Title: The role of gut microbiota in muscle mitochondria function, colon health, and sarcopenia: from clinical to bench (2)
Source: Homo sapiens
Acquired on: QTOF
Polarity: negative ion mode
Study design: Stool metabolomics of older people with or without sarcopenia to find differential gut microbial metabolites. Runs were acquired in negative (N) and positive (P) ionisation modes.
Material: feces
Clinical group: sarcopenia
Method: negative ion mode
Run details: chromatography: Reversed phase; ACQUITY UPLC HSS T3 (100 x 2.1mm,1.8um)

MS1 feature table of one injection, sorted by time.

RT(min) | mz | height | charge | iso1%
4.41 | 253.827 | 3.6e2 | - | -
4.42 | 245.139 | 1.2e3 | - | -
4.42 | 125.097 | 5.6e2 | - | -
4.42 | 213.113 | 5.0e2 | - | -
4.42 | 319.977 | 4.5e2 | - | -
4.42 | 277.969 | 4.0e2 | - | -
4.42 | 443.825 | 3.7e2 | - | -
4.42 | 343.212 | 3.6e2 | - | -
4.42 | 194.986 | 3.6e2 | - | -
4.42 | 341.985 | 3.6e2 | - | -
4.42 | 354.948 | 3.4e2 | - | -
4.43 | 363.072 | 4.4e2 | - | -
4.43 | 158.847 | 4.4e2 | - | -
4.44 | 503.191 | 9.7e2 | - | -
4.45 | 711.284 | 8.3e2 | 1 | 40
4.45 | 511.195 | 5.9e2 | - | -
4.45 | 233.139 | 3.7e2 | - | -
4.46 | 487.236 | 1.1e3 | - | -
4.46 | 271.060 | 8.3e2 | - | -
4.46 | 345.097 | 5.7e2 | - | -
4.46 | 385.167 | 4.4e2 | - | -
4.46 | 256.822 | 4.2e2 | - | -
4.46 | 187.861 | 3.1e2 | - | -
4.47 | 399.103 | 6.5e2 | - | -
4.47 | 372.085 | 4.3e2 | - | -
4.47 | 336.108 | 4.0e2 | - | -
4.47 | 547.170 | 3.6e2 | - | -
4.48 | 225.927 | 1.2e3 | - | -
4.48 | 587.179 | 7.6e2 | - | -
4.48 | 119.036 | 3.5e2 | - | -
4.48 | 113.989 | 3.3e2 | - | -
4.48 | 220.115 | 8.2e2 | - | -
4.48 | 574.190 | 5.7e2 | - | -
4.48 | 571.214 | 4.1e2 | - | -
4.48 | 262.070 | 3.9e2 | - | -
4.48 | 327.087 | 3.8e2 | - | -
4.48 | 229.108 | 3.2e2 | - | -
4.49 | 392.098 | 1.1e3 | - | -
4.49 | 146.058 | 4.8e2 | - | -
4.49 | 390.082 | 4.4e2 | - | -
4.49 | 280.123 | 3.8e2 | - | -
4.50 | 354.192 | 1.3e3 | - | -
4.50 | 647.270 | 9.9e2 | 1 | 45
4.50 | 510.186 | 3.2e2 | - | -
4.51 | 197.118 | 1.2e3 | - | -
4.51 | 144.045 | 7.0e2 | - | -
4.51 | 277.121 | 4.4e2 | - | -
4.51 | 168.887 | 3.3e2 | - | -
4.52 | 359.113 | 3.9e2 | - | -
4.53 | 198.907 | 6.3e2 | - | -
4.53 | 981.016 | 4.5e2 | - | -
4.53 | 201.113 | 3.5e2 | - | -
4.53 | 489.139 | 7.9e2 | - | -
4.53 | 765.332 | 3.6e2 | - | -
4.53 | 194.956 | 3.4e2 | - | -
4.54 | 451.909 | 6.7e2 | - | -
4.54 | 449.912 | 5.1e2 | - | -
4.54 | 145.087 | 3.7e2 | - | -
4.54 | 173.013 | 3.4e2 | - | -
4.54 | 413.935 | 3.3e2 | - | -
4.54 | 1036.992 | 3.2e2 | - | -
4.55 | 319.190 | 1.4e3 | - | -
4.55 | 164.012 | 4.7e2 | - | -
4.55 | 182.022 | 4.2e2 | - | -
4.56 | 334.056 | 3.7e2 | - | -
4.56 | 145.862 | 2.9e2 | - | -
4.57 | 279.090 | 3.4e2 | - | -
4.57 | 254.948 | 3.1e2 | - | -
4.58 | 203.886 | 3.6e2 | - | -
4.58 | 514.891 | 2.8e2 | - | -
4.58 | 283.967 | 7.2e2 | - | -
4.58 | 597.272 | 6.1e2 | - | -
4.58 | 220.846 | 5.2e2 | - | -
4.58 | 258.819 | 4.2e2 | - | -
4.59 | 201.834 | 8.9e2 | - | -
4.60 | 229.144 | 6.6e2 | - | -
4.60 | 285.964 | 4.4e2 | - | -
4.60 | 211.946 | 4.3e2 | - | -
4.60 | 315.135 | 2.6e2 | - | -
4.61 | 295.886 | 8.7e2 | - | -
4.61 | 297.883 | 8.1e2 | - | -
4.61 | 135.045 | 8.0e2 | - | -
4.61 | 217.048 | 7.4e2 | - | -
4.61 | 220.022 | 5.4e2 | - | -
4.61 | 353.126 | 4.6e2 | - | -
4.61 | 277.920 | 4.4e2 | - | -
4.61 | 299.881 | 3.4e2 | - | -
4.62 | 380.146 | 6.5e2 | - | -
4.62 | 287.055 | 6.1e2 | - | -
4.62 | 296.008 | 5.9e2 | - | -
4.62 | 293.034 | 5.7e2 | - | -
4.62 | 181.938 | 2.6e2 | - | -
4.63 | 339.181 | 9.3e2 | - | -
4.63 | 437.054 | 8.7e2 | - | -
4.63 | 435.038 | 8.5e2 | - | -
4.63 | 200.129 | 7.4e2 | - | -
4.63 | 166.866 | 4.4e2 | - | -
4.63 | 365.196 | 1.0e3 | - | -
4.63 | 428.191 | 7.0e2 | - | -
4.63 | 245.139 | 5.8e2 | - | -
4.63 | 158.847 | 5.0e2 | - | -
4.63 | 401.173 | 4.9e2 | - | -
4.64 | 223.841 | 9.6e2 | - | -
4.64 | 153.092 | 5.5e2 | - | -
4.64 | 197.082 | 3.6e2 | - | -
4.65 | 217.851 | 4.6e2 | - | -
4.65 | 522.186 | 3.6e2 | - | -
4.66 | 203.832 | 6.7e2 | - | -
4.67 | 391.138 | 4.8e2 | - | -
4.67 | 330.155 | 7.7e2 | - | -
4.67 | 601.303 | 7.2e2 | - | -
4.67 | 429.998 | 5.6e2 | - | -
4.67 | 224.826 | 5.6e2 | - | -
4.67 | 165.913 | 3.2e2 | - | -
4.67 | 254.949 | 2.9e2 | - | -
4.68 | 303.136 | 7.5e2 | - | -
4.68 | 389.123 | 4.9e2 | - | -
4.68 | 633.254 | 4.8e2 | - | -
4.68 | 355.141 | 4.5e2 | - | -
4.68 | 616.241 | 4.2e2 | - | -
4.68 | 301.118 | 4.2e2 | - | -
4.69 | 315.135 | 8.5e2 | - | -
4.69 | 257.166 | 8.1e2 | - | -
4.69 | 297.098 | 3.8e2 | - | -
4.69 | 382.160 | 3.3e2 | - | -
4.70 | 541.206 | 9.7e2 | - | -
4.71 | 604.201 | 5.6e2 | - | -
4.71 | 540.316 | 4.6e2 | - | -
4.72 | 283.118 | 9.2e2 | - | -
4.72 | 319.129 | 4.2e2 | - | -
4.72 | 200.129 | 1.4e3 | - | -
4.72 | 648.261 | 5.1e2 | - | -
4.72 | 602.185 | 3.8e2 | - | -
4.73 | 690.245 | 1.0e3 | 1 | 38
4.73 | 279.090 | 3.9e2 | - | -
4.73 | 113.989 | 3.8e2 | - | -
4.74 | 155.107 | 1.3e3 | - | -
4.74 | 611.283 | 9.8e2 | - | -
4.74 | 709.250 | 8.4e2 | 1 | 46
4.74 | 907.457 | 6.9e2 | 1 | 66
4.74 | 605.296 | 6.8e2 | 1 | 38
4.75 | 334.141 | 4.5e2 | - | -
4.75 | 732.210 | 3.5e2 | - | -
4.75 | 686.301 | 2.9e2 | - | -
4.76 | 647.259 | 8.3e2 | - | -
4.76 | 624.310 | 5.2e2 | - | -
4.76 | 333.144 | 3.4e2 | - | -
4.77 | 538.300 | 7.1e2 | - | -
4.77 | 507.208 | 4.5e2 | - | -
4.77 | 663.225 | 3.9e2 | - | -
4.77 | 160.040 | 3.9e2 | - | -
4.77 | 179.108 | 7.7e2 | - | -
4.77 | 223.098 | 7.4e2 | - | -
4.77 | 355.103 | 6.7e2 | - | -
4.77 | 133.014 | 5.7e2 | - | -
4.77 | 239.092 | 5.7e2 | - | -
4.77 | 725.218 | 3.7e2 | - | -
4.77 | 929.415 | 3.6e2 | - | -
4.77 | 649.256 | 3.4e2 | - | -
4.77 | 650.278 | 3.1e2 | - | -
4.78 | 587.285 | 1.5e3 | 1 | 42
4.78 | 168.887 | 3.4e2 | - | -
4.79 | 113.097 | 6.8e2 | - | -
4.79 | 170.885 | 4.0e2 | - | -
4.79 | 417.118 | 3.7e2 | - | -
4.79 | 122.894 | 3.3e2 | - | -
4.79 | 165.913 | 2.7e2 | - | -
4.80 | 245.895 | 2.5e2 | - | -
4.81 | 222.832 | 7.9e2 | - | -
4.82 | 317.066 | 8.9e2 | - | -
4.82 | 337.165 | 5.4e2 | - | -
4.82 | 255.115 | 3.7e2 | - | -
4.82 | 173.012 | 3.7e2 | - | -
4.82 | 514.892 | 3.7e2 | - | -
4.82 | 113.989 | 3.5e2 | - | -
4.82 | 119.947 | 3.1e2 | - | -
4.83 | 619.312 | 7.8e2 | - | -
4.83 | 317.197 | 5.4e2 | - | -
4.84 | 489.281 | 4.4e2 | - | -
4.85 | 568.121 | 1.1e3 | 1 | 30
4.85 | 532.144 | 7.3e2 | - | -
4.85 | 815.565 | 7.2e2 | - | -
4.85 | 387.184 | 6.7e2 | - | -
4.85 | 465.237 | 4.8e2 | - | -
4.85 | 582.326 | 4.7e2 | - | -
4.85 | 492.256 | 4.7e2 | - | -
4.85 | 1036.991 | 3.2e2 | - | -
4.86 | 445.189 | 1.2e3 | 1 | 31
4.86 | 572.114 | 4.3e2 | - | -
4.86 | 534.140 | 3.4e2 | - | -
4.86 | 363.942 | 3.1e2 | - | -
4.86 | 194.956 | 2.6e2 | - | -
4.87 | 656.184 | 4.6e2 | - | -
4.87 | 517.227 | 4.1e2 | - | -
4.87 | 629.168 | 4.0e2 | - | -
4.87 | 593.186 | 3.7e2 | - | -
4.89 | 634.208 | 6.6e2 | - | -
4.89 | 650.174 | 5.3e2 | - | -
4.89 | 1081.459 | 4.8e2 | - | -
4.89 | 710.072 | 3.8e2 | - | -
4.90 | 413.163 | 6.4e2 | - | -
4.91 | 522.306 | 5.9e2 | - | -
4.91 | 268.953 | 3.3e2 | - | -
4.92 | 259.025 | 3.9e2 | - | -
4.92 | 301.144 | 1.2e3 | - | -
4.92 | 337.121 | 6.1e2 | - | -
4.92 | 117.929 | 3.1e2 | - | -
4.93 | 364.140 | 1.1e3 | - | -
4.93 | 255.150 | 5.4e2 | - | -
4.93 | 287.176 | 3.8e2 | - | -
4.93 | 399.168 | 3.8e2 | - | -
4.94 | 158.847 | 4.8e2 | - | -
4.94 | 426.191 | 3.4e2 | - | -
4.95 | 138.020 | 1.1e3 | - | -
4.95 | 245.896 | 2.6e2 | - | -
4.96 | 201.889 | 4.2e2 | - | -
4.97 | 659.270 | 1.0e3 | 1 | 43
4.97 | 247.155 | 3.3e2 | - | -
4.97 | 341.103 | 3.0e2 | - | -
4.97 | 327.181 | 9.5e2 | - | -
4.97 | 322.093 | 3.8e2 | - | -
4.97 | 522.186 | 3.5e2 | - | -
4.98 | 589.180 | 9.6e2 | - | -
4.98 | 696.058 | 8.6e2 | - | -
4.98 | 651.170 | 7.1e2 | - | -
4.98 | 645.215 | 5.6e2 | - | -
4.98 | 232.059 | 5.1e2 | - | -
4.98 | 430.016 | 4.8e2 | - | -
4.98 | 689.211 | 4.1e2 | - | -
4.99 | 616.199 | 1.4e3 | 1 | 42
4.99 | 613.225 | 1.2e3 | 1 | 31
4.99 | 305.152 | 5.3e2 | - | -
4.99 | 432.013 | 4.4e2 | - | -
4.99 | 508.325 | 4.3e2 | - | -
5.00 | 134.894 | 4.2e2 | - | -
5.02 | 167.035 | 5.4e2 | - | -
5.02 | 352.066 | 1.5e3 | - | -
5.03 | 201.113 | 1.1e3 | - | -
5.03 | 443.173 | 7.1e2 | - | -
5.03 | 568.120 | 6.6e2 | - | -
5.03 | 470.275 | 6.1e2 | - | -
5.04 | 570.117 | 5.5e2 | - | -
5.04 | 273.170 | 4.1e2 | - | -
5.05 | 464.301 | 3.6e2 | - | -
5.07 | 651.385 | 5.6e2 | - | -
5.07 | 238.078 | 4.2e2 | - | -
5.07 | 401.047 | 1.5e3 | - | -
5.07 | 135.045 | 1.1e3 | - | -
5.07 | 383.153 | 9.8e2 | - | -
5.07 | 451.891 | 9.0e2 | - | -
5.07 | 385.023 | 3.2e2 | - | -
5.07 | 415.915 | 2.8e2 | - | -
5.08 | 257.045 | 3.1e2 | - | -
5.09 | 325.029 | 6.0e2 | - | -
5.09 | 458.275 | 3.7e2 | - | -
5.09 | 247.155 | 3.4e2 | - | -
5.10 | 445.881 | 3.3e2 | - | -
5.11 | 547.217 | 8.4e2 | - | -
5.11 | 271.155 | 6.2e2 | - | -
5.11 | 270.618 | 5.1e2 | - | -
5.11 | 217.851 | 4.9e2 | - | -
5.11 | 189.957 | 3.3e2 | - | -
5.11 | 301.201 | 3.1e2 | - | -
5.12 | 125.874 | 5.8e2 | - | -
5.12 | 542.241 | 5.8e2 | - | -
5.12 | 539.190 | 5.8e2 | - | -
5.12 | 602.185 | 5.2e2 | - | -
5.12 | 170.885 | 4.6e2 | - | -
5.12 | 411.147 | 3.8e2 | - | -
5.13 | 179.841 | 6.3e2 | - | -
5.13 | 544.257 | 4.6e2 | - | -
5.13 | 119.947 | 4.4e2 | - | -
5.13 | 359.170 | 3.9e2 | - | -
5.13 | 254.949 | 3.4e2 | - | -
5.13 | 364.938 | 2.8e2 | - | -
5.14 | 616.201 | 6.9e2 | - | -
5.14 | 618.215 | 3.9e2 | - | -
5.14 | 182.929 | 2.6e2 | - | -
5.15 | 390.057 | 5.6e2 | - | -
5.15 | 166.866 | 4.6e2 | - | -
5.15 | 553.206 | 4.6e2 | - | -
5.15 | 201.025 | 4.3e2 | - | -
5.16 | 304.077 | 1.0e3 | - | -
5.16 | 201.802 | 9.9e2 | - | -
5.16 | 258.819 | 5.2e2 | - | -
5.16 | 589.183 | 5.2e2 | - | -
5.16 | 631.274 | 4.7e2 | - | -
5.17 | 245.895 | 5.0e2 | - | -
5.17 | 173.013 | 3.4e2 | - | -
5.17 | 194.956 | 3.6e2 | - | -
5.17 | 299.979 | 3.4e2 | - | -
5.17 | 268.953 | 3.2e2 | - | -
5.17 | 184.879 | 2.5e2 | - | -
5.19 | 315.180 | 8.2e2 | - | -
5.19 | 127.871 | 3.9e2 | - | -
5.19 | 224.061 | 3.9e2 | - | -
5.20 | 393.194 | 6.2e2 | - | -
5.20 | 283.025 | 4.9e2 | - | -
5.21 | 243.898 | 8.0e2 | - | -
5.21 | 824.348 | 3.8e2 | - | -
5.21 | 514.891 | 3.8e2 | - | -
5.21 | 213.113 | 3.3e2 | - | -
5.22 | 983.990 | 3.2e2 | - | -
5.22 | 566.104 | 8.6e2 | - | -
5.22 | 568.103 | 5.8e2 | - | -
5.22 | 347.076 | 5.5e2 | - | -
5.22 | 199.135 | 3.5e2 | - | -
5.23 | 465.284 | 1.4e3 | 1 | 28
5.23 | 363.940 | 3.5e2 | - | -
5.24 | 313.118 | 4.9e2 | - | -
5.24 | 585.269 | 4.8e2 | - | -
5.24 | 180.067 | 4.4e2 | - | -
5.25 | 168.030 | 7.0e2 | - | -
5.25 | 645.253 | 5.8e2 | - | -
5.25 | 451.069 | 2.8e2 | - | -
5.26 | 127.113 | 5.6e2 | - | -
5.26 | 628.240 | 4.8e2 | - | -
5.26 | 528.261 | 4.7e2 | - | -
5.26 | 179.108 | 4.0e2 | - | -
5.26 | 263.627 | 3.7e2 | - | -
5.26 | 489.282 | 1.1e3 | - | -
5.26 | 301.201 | 5.6e2 | - | -
5.26 | 491.285 | 5.5e2 | - | -
5.27 | 527.229 | 1.4e3 | 1 | 30
5.27 | 837.545 | 1.0e3 | 1 | 63
5.27 | 581.404 | 8.5e2 | 1 | 28
5.27 | 571.217 | 6.3e2 | - | -
5.27 | 503.266 | 5.1e2 | - | -
5.27 | 377.086 | 4.7e2 | - | -
5.27 | 514.282 | 4.2e2 | - | -
5.27 | 341.196 | 3.6e2 | - | -
5.28 | 572.115 | 1.4e3 | 1 | 28
5.28 | 550.186 | 7.3e2 | - | -
5.28 | 103.977 | 3.7e2 | - | -
5.28 | 536.140 | 3.1e2 | - | -
5.29 | 299.017 | 4.1e2 | - | -
5.29 | 544.199 | 3.8e2 | - | -
5.29 | 251.067 | 3.1e2 | - | -
5.30 | 162.806 | 2.9e2 | - | -
5.31 | 464.300 | 1.5e3 | 1 | 39
5.31 | 526.247 | 7.8e2 | - | -
5.31 | 261.021 | 5.9e2 | - | -
5.31 | 512.267 | 4.8e2 | - | -
5.31 | 268.953 | 2.9e2 | - | -
5.31 | 353.127 | 1.5e3 | - | -
5.31 | 212.054 | 1.3e3 | - | -
5.31 | 277.142 | 1.2e3 | - | -
5.31 | 262.620 | 9.0e2 | 2 | 38
5.31 | 291.014 | 5.5e2 | - | -
5.31 | 356.101 | 5.1e2 | - | -
5.31 | 373.186 | 5.0e2 | - | -
5.31 | 263.995 | 3.2e2 | - | -
5.32 | 185.035 | 7.9e2 | - | -
5.32 | 429.194 | 5.4e2 | - | -
5.32 | 269.088 | 4.6e2 | - | -
5.33 | 287.918 | 7.6e2 | - | -
5.33 | 289.915 | 6.7e2 | - | -
5.33 | 347.929 | 3.7e2 | - | -
5.34 | 301.034 | 6.4e2 | - | -
5.34 | 279.233 | 3.7e2 | - | -
5.35 | 217.851 | 4.8e2 | - | -
5.35 | 119.037 | 3.8e2 | - | -
5.35 | 127.871 | 3.6e2 | - | -
5.36 | 223.841 | 8.0e2 | - | -
5.36 | 379.212 | 5.2e2 | - | -
5.36 | 534.305 | 3.7e2 | - | -
5.36 | 225.112 | 3.9e2 | - | -
5.36 | 181.123 | 3.9e2 | - | -
5.37 | 243.160 | 5.0e2 | - | -
5.37 | 445.189 | 4.6e2 | - | -
5.38 | 174.121 | 7.6e2 | - | -
5.39 | 297.983 | 6.8e2 | - | -
5.39 | 607.312 | 4.8e2 | - | -
5.39 | 299.980 | 4.5e2 | - | -
5.39 | 222.834 | 4.3e2 | - | -
5.39 | 585.270 | 4.1e2 | - | -
5.39 | 173.013 | 4.0e2 | - | -
5.39 | 257.758 | 2.6e2 | - | -
5.41 | 343.212 | 7.7e2 | - | -
5.41 | 125.874 | 4.9e2 | - | -
5.41 | 232.059 | 3.9e2 | - | -
5.42 | 451.069 | 6.1e2 | - | -
5.42 | 177.845 | 5.6e2 | - | -
5.42 | 245.895 | 4.2e2 | - | -
5.42 | 143.991 | 2.7e2 | - | -
5.43 | 481.079 | 7.5e2 | - | -
5.43 | 170.885 | 5.2e2 | - | -
5.44 | 141.017 | 9.8e2 | - | -
5.44 | 166.866 | 5.2e2 | - | -
5.46 | 515.267 | 4.3e2 | - | -
5.46 | 981.015 | 3.1e2 | - | -
5.46 | 254.948 | 2.9e2 | - | -
5.46 | 570.343 | 9.9e2 | 1 | 28
5.47 | 201.834 | 9.5e2 | - | -
5.47 | 256.822 | 5.4e2 | - | -
5.48 | 181.123 | 4.6e2 | - | -
5.48 | 363.941 | 3.2e2 | - | -
5.49 | 225.113 | 1.2e3 | - | -
5.49 | 525.213 | 6.8e2 | - | -
5.49 | 983.990 | 4.2e2 | - | -
